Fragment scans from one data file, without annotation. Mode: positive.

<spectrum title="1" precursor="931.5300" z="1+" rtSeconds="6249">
<m_z>46.0661 86.0947 90.0894 111.0816 286.9876 533.4247 632.4912 633.5070 922.0023 931.5271</m_z>
<I>32 8 11 11 18 6 8 13 11 100</I>
</spectrum>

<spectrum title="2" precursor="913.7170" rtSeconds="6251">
<m_z>74.0966 277.2126 283.0194 599.4970 601.5129 603.5297 614.4824 615.5034 616.4988 617.5024</m_z>
<I>79 97 100 53 69 79 61 47 73 68</I>
</spectrum>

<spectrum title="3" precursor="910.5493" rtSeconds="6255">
<m_z>96.0463 150.1342 283.0129 284.0177 597.4844 599.4897 601.5328 626.5071 650.5206 910.5469</m_z>
<I>5 4 15 6 5 8 4 5 10 100</I>
</spectrum>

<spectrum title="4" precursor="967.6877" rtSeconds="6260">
<m_z>46.0656 311.2389 312.2390 604.5325 627.5206 630.5441 932.7066 932.7742 935.5270 967.6763</m_z>
<I>21 5 7 9 4 5 4 19 4 100</I>
</spectrum>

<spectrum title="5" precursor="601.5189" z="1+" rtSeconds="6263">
<m_z>102.9097 137.1284 184.0711 185.1299 262.2460 275.0412 371.1596 453.2043 571.5939 601.5173</m_z>
<I>23 11 26 30 17 16 27 40 22 100</I>
</spectrum>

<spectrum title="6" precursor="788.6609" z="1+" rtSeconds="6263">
<m_z>100.1119 111.1147 166.0601 184.0717 189.1628 467.4074 499.9166 515.4088 521.4555 788.6642</m_z>
<I>34 16 21 100 20 41 15 39 26 44</I>
</spectrum>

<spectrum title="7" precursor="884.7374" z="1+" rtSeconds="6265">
<m_z>207.1730 226.9466 283.0151 301.2096 339.2873 441.8951 444.8616 551.4958 589.5240 625.5162</m_z>
<I>25 71 100 29 32 27 30 46 25 36</I>
</spectrum>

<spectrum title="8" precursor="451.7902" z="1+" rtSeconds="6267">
<m_z>133.0823 212.8694 271.7945 272.8032 316.7942 323.8009 361.7861 406.7867 419.2484 420.3416</m_z>
<I>7 31 13 29 100 14 30 61 16 14</I>
</spectrum>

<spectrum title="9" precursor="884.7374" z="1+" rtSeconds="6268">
<m_z>83.0850 88.1132 90.9762 100.1094 114.0666 277.2166 283.0188 603.5378 638.0977 867.6536</m_z>
<I>19 23 26 25 18 18 100 16 20 16</I>
</spectrum>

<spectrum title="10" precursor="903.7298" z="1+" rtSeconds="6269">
<m_z>60.0817 226.9534 328.7336 561.2564 609.1807 609.5020 627.5321 778.9741 835.9942 872.0748</m_z>
<I>100 42 37 33 38 60 42 59 48 41</I>
</spectrum>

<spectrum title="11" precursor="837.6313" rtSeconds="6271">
<m_z>40.9610 46.0650 87.0630 226.9464 367.2558 523.4710 539.4094 565.4817 769.6288 770.6335</m_z>
<I>9 15 5 7 6 6 5 12 100 22</I>
</spectrum>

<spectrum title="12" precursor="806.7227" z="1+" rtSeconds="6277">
<m_z>46.0666 60.0563 60.0812 86.0945 104.1058 146.9805 184.0713 369.2280 704.3911 747.4876</m_z>
<I>11 12 100 6 4 9 35 6 5 4</I>
</spectrum>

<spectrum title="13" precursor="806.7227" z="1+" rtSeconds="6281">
<m_z>46.0660 60.0566 60.0813 61.0843 74.0955 85.1007 184.0727 512.9302 527.3965 747.4925</m_z>
<I>5 14 100 5 2 4 14 3 3 4</I>
</spectrum>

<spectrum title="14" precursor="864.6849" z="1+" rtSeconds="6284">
<m_z>88.1107 161.1295 317.2058 548.4561 549.4893 565.4802 569.4556 591.4952 605.5477 864.6747</m_z>
<I>6 5 5 8 23 12 6 8 9 100</I>
</spectrum>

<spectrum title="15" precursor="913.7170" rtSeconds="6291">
<m_z>99.0806 145.1013 277.2129 283.0164 604.5353 614.4822 615.4958 616.4949 617.5116 896.7318</m_z>
<I>29 29 40 100 58 30 68 60 93 42</I>
</spectrum>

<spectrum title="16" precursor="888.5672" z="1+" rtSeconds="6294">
<m_z>207.1708 283.0166 575.5021 589.4821 591.5023 603.5323 615.4998 628.5331 629.5455 888.5635</m_z>
<I>11 35 19 51 15 27 36 16 19 100</I>
</spectrum>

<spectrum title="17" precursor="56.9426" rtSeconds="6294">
<m_z>42.0333 56.9428</m_z>
<I>9 100</I>
</spectrum>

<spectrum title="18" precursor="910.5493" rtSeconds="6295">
<m_z>283.0162 286.9876 551.4999 575.4960 600.5051 601.5032 651.5155 850.6870 893.7092 910.5444</m_z>
<I>23 8 11 8 8 9 14 10 14 100</I>
</spectrum>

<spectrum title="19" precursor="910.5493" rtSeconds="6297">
<m_z>127.1494 277.2165 283.0201 600.4999 628.5290 629.5474 650.5267 697.8116 850.6873 910.5496</m_z>
<I>6 9 34 10 6 5 9 7 10 100</I>
</spectrum>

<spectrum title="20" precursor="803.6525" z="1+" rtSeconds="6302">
<m_z>83.0847 116.0816 140.0644 184.0734 226.9489 390.1470 512.4421 580.5208 628.5320 745.4741</m_z>
<I>62 83 76 100 83 84 50 73 56 93</I>
</spectrum>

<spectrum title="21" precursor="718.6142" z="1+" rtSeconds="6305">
<m_z>111.1141 135.1138 175.1081 205.1246 226.9453 243.2082 319.2217 369.3510 370.3466 446.8566</m_z>
<I>8 10 8 14 8 12 23 100 12 8</I>
</spectrum>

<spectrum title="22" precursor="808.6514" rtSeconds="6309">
<m_z>86.0978 87.0636 122.1005 184.0723 206.0177 535.4312 577.5161 625.5024 749.5007 808.6426</m_z>
<I>12 6 12 18 19 9 32 8 19 100</I>
</spectrum>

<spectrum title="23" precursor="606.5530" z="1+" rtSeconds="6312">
<m_z>83.0851 97.0979 126.1360 265.2488 266.2574 361.0026 542.8660 546.1862 555.0361 606.5518</m_z>
<I>22 19 23 30 21 18 15 15 15 100</I>
</spectrum>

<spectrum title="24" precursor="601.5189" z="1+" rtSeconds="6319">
<m_z>69.0692 90.9786 139.1070 141.1224 184.0726 333.1841 353.2806 396.8924 443.6929 601.5215</m_z>
<I>66 30 74 32 44 27 23 30 42 100</I>
</spectrum>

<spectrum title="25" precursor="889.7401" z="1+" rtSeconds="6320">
<m_z>277.2145 283.0220 577.5174 578.5218 589.4749 590.4840 616.5007 629.5530 872.7491 881.4017</m_z>
<I>100 54 24 78 44 71 93 76 33 25</I>
</spectrum>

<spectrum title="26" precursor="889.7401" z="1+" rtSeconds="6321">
<m_z>179.1426 277.2135 278.2202 578.5203 589.4819 590.4872 615.4978 616.5046 629.5502 872.7364</m_z>
<I>40 88 43 34 32 71 37 100 79 47</I>
</spectrum>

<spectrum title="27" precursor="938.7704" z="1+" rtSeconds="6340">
<m_z>205.1555 259.2074 277.2165 330.1546 563.5048 578.5092 599.4984 665.5128 875.7018 921.7304</m_z>
<I>100 52 53 80 72 51 91 74 60 85</I>
</spectrum>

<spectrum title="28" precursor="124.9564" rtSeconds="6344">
<m_z>46.9884 47.0123 57.0326 64.9772</m_z>
<I>100 5 16 12</I>
</spectrum>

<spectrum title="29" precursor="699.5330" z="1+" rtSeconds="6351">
<m_z>46.0657 60.0822 200.9471 294.2154 359.8910 429.7245 563.6644 649.8235 665.4421 681.4058</m_z>
<I>90 79 75 100 86 61 31 81 58 30</I>
</spectrum>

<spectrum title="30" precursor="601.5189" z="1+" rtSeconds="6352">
<m_z>95.0842 143.1256 158.0788 195.0966 210.1360 221.1283 260.9442 262.0756 304.1364 569.3803</m_z>
<I>75 39 48 28 70 35 36 86 100 88</I>
</spectrum>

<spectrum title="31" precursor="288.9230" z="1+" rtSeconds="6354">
<m_z>90.9759 99.0444 112.9688 119.0823 138.8740 150.1238 166.8711 180.8660 202.2099 221.0615</m_z>
<I>100 13 8 11 4 8 41 28 7 9</I>
</spectrum>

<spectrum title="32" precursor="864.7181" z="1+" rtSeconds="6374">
<m_z>189.1252 265.2469 519.4368 551.5027 565.4766 566.4795 577.5179 591.4989 796.6460 798.0295</m_z>
<I>33 28 24 48 91 30 89 100 64 22</I>
</spectrum>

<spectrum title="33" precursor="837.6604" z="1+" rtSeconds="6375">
<m_z>86.0586 215.1798 501.2744 577.5162 580.6184 750.4678 760.4376 778.5961 829.0681 837.6697</m_z>
<I>30 21 16 21 14 17 21 27 26 100</I>
</spectrum>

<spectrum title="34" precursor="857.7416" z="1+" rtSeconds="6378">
<m_z>46.0660 86.0948 184.0770 218.1964 321.9012 347.8442 429.3405 579.5369 780.5654 857.7485</m_z>
<I>20 7 5 7 6 6 6 12 6 100</I>
</spectrum>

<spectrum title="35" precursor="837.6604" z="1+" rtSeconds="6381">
<m_z>75.0944 158.9601 179.1287 195.1759 337.2764 430.9164 441.0891 605.5245 627.5143 837.6541</m_z>
<I>43 29 21 25 27 22 45 24 32 100</I>
</spectrum>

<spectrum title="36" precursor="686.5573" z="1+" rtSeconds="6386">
<m_z>135.1163 221.0812 265.1873 317.2064 318.2114 369.3479 414.8784 475.8551 647.2328 686.5533</m_z>
<I>1 2 1 11 10 2 1 1 1 100</I>
</spectrum>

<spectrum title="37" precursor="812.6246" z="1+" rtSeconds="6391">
<m_z>85.1005 90.0932 184.0715 262.2447 438.2931 627.5311 629.5388 632.5970 679.4385 812.6213</m_z>
<I>6 10 82 6 6 6 10 8 5 100</I>
</spectrum>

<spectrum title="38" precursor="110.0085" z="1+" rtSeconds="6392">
<m_z>68.9818 71.0129 79.9420 79.9820</m_z>
<I>100 45 47 2</I>
</spectrum>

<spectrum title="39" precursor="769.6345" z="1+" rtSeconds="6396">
<m_z>46.0654 123.1160 129.0538 302.1828 372.8997 401.2488 430.8872 513.3954 708.5330 769.6279</m_z>
<I>32 16 8 7 5 5 6 13 5 100</I>
</spectrum>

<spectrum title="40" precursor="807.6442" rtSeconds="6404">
<m_z>46.0649 109.0984 146.9820 184.0755 206.0135 226.9487 377.2015 390.8187 628.5962 807.6459</m_z>
<I>11 6 13 18 8 11 9 5 5 100</I>
</spectrum>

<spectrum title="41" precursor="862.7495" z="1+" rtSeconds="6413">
<m_z>46.0644 90.0894 100.1098 263.2316 299.2798 331.2620 675.5527 795.6420 829.5276 862.7540</m_z>
<I>47 54 32 27 18 19 31 100 19 27</I>
</spectrum>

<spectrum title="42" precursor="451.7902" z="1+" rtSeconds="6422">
<m_z>85.1000 148.0614 166.1713 187.0335 287.7906 316.7978 317.8034 361.7974 384.9679 404.7902</m_z>
<I>48 75 35 33 36 68 63 100 39 35</I>
</spectrum>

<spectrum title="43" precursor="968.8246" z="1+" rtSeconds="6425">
<m_z>73.0846 253.9403 642.8005 651.5239 652.5416 696.8555 726.1902 833.0010 933.7977 934.7814</m_z>
<I>48 37 21 42 27 23 26 24 100 38</I>
</spectrum>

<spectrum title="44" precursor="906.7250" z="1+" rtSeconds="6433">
<m_z>46.0653 340.1595 489.8877 605.5535 629.5558 632.5067 763.1242 838.5236 889.6691 906.7209</m_z>
<I>14 4 4 4 7 5 7 4 4 100</I>
</spectrum>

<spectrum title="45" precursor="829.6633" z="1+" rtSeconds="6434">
<m_z>93.0708 197.1306 489.8674 546.5176 547.4750 569.4529 572.4754 587.4954 614.5097 655.4499</m_z>
<I>45 100 47 45 73 77 46 44 65 47</I>
</spectrum>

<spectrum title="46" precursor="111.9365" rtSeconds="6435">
<m_z>49.9445 49.9659 55.0548 57.0642 70.9411 71.9283 78.0318 81.9377 81.9661</m_z>
<I>50 2 13 3 29 100 10 89 5</I>
</spectrum>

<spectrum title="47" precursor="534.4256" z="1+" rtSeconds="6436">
<m_z>64.9780 74.0965 76.1049 95.0872 216.9192 262.9214 285.9424 331.2486 413.1589 471.9296</m_z>
<I>92 100 47 28 56 45 19 8 24 12</I>
</spectrum>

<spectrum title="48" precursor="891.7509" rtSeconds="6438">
<m_z>46.0656 571.4689 572.4691 576.5018 577.5110 590.4738 591.4918 592.4996 604.5441 618.5219</m_z>
<I>33 15 26 39 17 18 31 100 27 37</I>
</spectrum>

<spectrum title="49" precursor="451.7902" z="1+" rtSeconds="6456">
<m_z>81.0687 164.1038 230.8841 253.9928 271.7970 316.7941 317.8010 336.1747 369.7964 406.7944</m_z>
<I>89 27 51 42 37 100 80 24 40 67</I>
</spectrum>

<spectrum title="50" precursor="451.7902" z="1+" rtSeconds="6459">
<m_z>77.0373 193.0785 230.2401 287.7859 316.8024 317.9509 345.8697 361.7947 383.2907 406.7809</m_z>
<I>47 61 33 36 100 26 60 48 38 30</I>
</spectrum>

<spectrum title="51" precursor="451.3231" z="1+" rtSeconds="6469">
<m_z>97.1012 187.0338 287.7906 315.7968 316.7958 328.9326 333.7944 354.8174 356.7960 406.7858</m_z>
<I>31 44 36 34 87 32 67 71 40 100</I>
</spectrum>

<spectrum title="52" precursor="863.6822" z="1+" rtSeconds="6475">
<m_z>90.0918 99.0782 117.0006 200.9521 362.9189 478.3239 493.3980 603.5360 748.3577 795.6543</m_z>
<I>28 36 36 31 36 34 18 100 61 91</I>
</spectrum>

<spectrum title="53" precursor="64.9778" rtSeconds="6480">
<m_z>63.0209 63.0409</m_z>
<I>100 9</I>
</spectrum>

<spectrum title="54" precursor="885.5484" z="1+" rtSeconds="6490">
<m_z>86.0976 248.0645 283.0159 398.8957 578.5172 585.4279 817.5496 817.5798 818.0756 885.5411</m_z>
<I>22 16 28 11 20 14 16 12 17 100</I>
</spectrum>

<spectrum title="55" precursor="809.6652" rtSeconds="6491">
<m_z>146.9798 184.0729 221.1349 292.9133 432.3067 567.4274 627.5371 713.0188 750.5139 809.6596</m_z>
<I>5 43 10 9 5 5 7 6 9 100</I>
</spectrum>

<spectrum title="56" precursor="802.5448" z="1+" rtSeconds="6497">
<m_z>119.0827 219.1734 535.4793 546.4532 599.0358 640.6066 654.7016 727.2676 745.3808 762.5067</m_z>
<I>45 84 50 100 50 38 95 56 39 47</I>
</spectrum>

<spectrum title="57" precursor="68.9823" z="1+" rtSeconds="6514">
<m_z>41.0380 42.0329</m_z>
<I>12 100</I>
</spectrum>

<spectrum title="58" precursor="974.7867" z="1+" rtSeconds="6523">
<m_z>100.1108 122.1067 226.9516 227.9532 625.5192 634.7816 771.8245 803.6140 944.5481 974.7842</m_z>
<I>9 5 32 3 4 4 6 5 4 100</I>
</spectrum>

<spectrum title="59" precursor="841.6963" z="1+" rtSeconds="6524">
<m_z>46.0660 190.1634 201.1625 256.1424 314.2719 496.4450 773.6564 774.6532 807.6666 841.7009</m_z>
<I>100 11 15 14 20 18 46 14 11 27</I>
</spectrum>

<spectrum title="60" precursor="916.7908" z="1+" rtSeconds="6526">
<m_z>74.0960 119.0823 315.1824 498.9000 601.5121 603.5306 617.5133 619.5280 620.5344 916.7858</m_z>
<I>41 17 21 21 34 26 100 31 23 48</I>
</spectrum>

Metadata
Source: Homo sapiens
Instrument: 6545 Q-TOF LC/MS
Data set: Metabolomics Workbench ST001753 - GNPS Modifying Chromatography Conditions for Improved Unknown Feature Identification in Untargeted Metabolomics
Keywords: GNPS
